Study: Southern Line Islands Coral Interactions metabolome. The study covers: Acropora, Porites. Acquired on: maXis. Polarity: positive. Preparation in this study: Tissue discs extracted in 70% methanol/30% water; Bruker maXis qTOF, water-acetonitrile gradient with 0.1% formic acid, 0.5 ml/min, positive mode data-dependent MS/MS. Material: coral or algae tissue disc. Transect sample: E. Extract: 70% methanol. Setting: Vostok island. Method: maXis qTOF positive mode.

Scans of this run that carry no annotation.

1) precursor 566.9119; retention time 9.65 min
151.068; 14 | 158.962; 29 | 226.953; 100 | 321.201; 14 | 387.337; 15 | 453.518; 18 | 520.585; 38 | 521.614; 17 | 564.385; 15 | 565.347; 15

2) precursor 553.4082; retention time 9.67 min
136.119; 19 | 176.154; 19 | 226.959; 23 | 271.144; 20 | 313.179; 100 | 315.177; 30 | 483.303; 20 | 492.544; 39 | 493.552; 23 | 551.344; 54

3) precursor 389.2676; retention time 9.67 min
121.964; 43 | 149.022; 100 | 179.150; 44 | 183.095; 49 | 193.085; 43 | 291.155; 46 | 314.831; 44 | 328.127; 46 | 344.323; 46 | 387.234; 59

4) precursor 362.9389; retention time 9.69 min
137.061; 22 | 144.973; 27 | 158.962; 97 | 165.094; 30 | 207.147; 26 | 276.162; 24 | 291.155; 23 | 361.157; 33 | 361.235; 100 | 361.274; 80

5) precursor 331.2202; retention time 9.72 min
133.984; 50 | 188.876; 54 | 199.124; 67 | 215.123; 33 | 221.113; 79 | 240.265; 100 | 253.082; 37 | 273.166; 62 | 290.194; 77 | 316.206; 52

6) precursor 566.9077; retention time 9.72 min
167.180; 15 | 226.950; 100 | 294.944; 26 | 520.581; 25 | 523.330; 15 | 529.472; 13 | 563.375; 28 | 564.603; 20 | 565.302; 14 | 565.365; 19

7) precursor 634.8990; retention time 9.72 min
130.155; 28 | 153.083; 26 | 226.950; 100 | 227.948; 61 | 362.922; 35 | 430.909; 92 | 631.494; 36 | 632.166; 26 | 632.560; 38 | 633.380; 26

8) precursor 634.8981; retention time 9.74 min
219.169; 19 | 226.950; 100 | 244.162; 17 | 362.924; 60 | 430.914; 30 | 466.535; 28 | 622.559; 18 | 631.468; 22 | 631.526; 20 | 632.544; 34

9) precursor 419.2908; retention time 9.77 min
123.118; 59 | 171.057; 59 | 210.994; 52 | 253.177; 49 | 254.109; 49 | 279.120; 51 | 310.126; 61 | 329.214; 58 | 333.225; 51 | 417.289; 100

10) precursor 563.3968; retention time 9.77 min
158.967; 50 | 226.947; 100 | 282.325; 22 | 520.579; 38 | 560.380; 19 | 560.436; 20 | 561.335; 23 | 561.383; 41 | 561.436; 67 | 561.865; 27

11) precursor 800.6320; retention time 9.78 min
215.120; 19 | 353.120; 14 | 362.921; 20 | 401.268; 17 | 466.535; 100 | 467.532; 20 | 468.549; 16 | 493.197; 15 | 762.828; 14 | 797.642; 16

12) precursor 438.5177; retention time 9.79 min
113.056; 62 | 163.069; 70 | 163.143; 62 | 179.101; 65 | 181.088; 100 | 189.054; 70 | 191.137; 64 | 245.143; 70 | 320.230; 64 | 436.252; 81
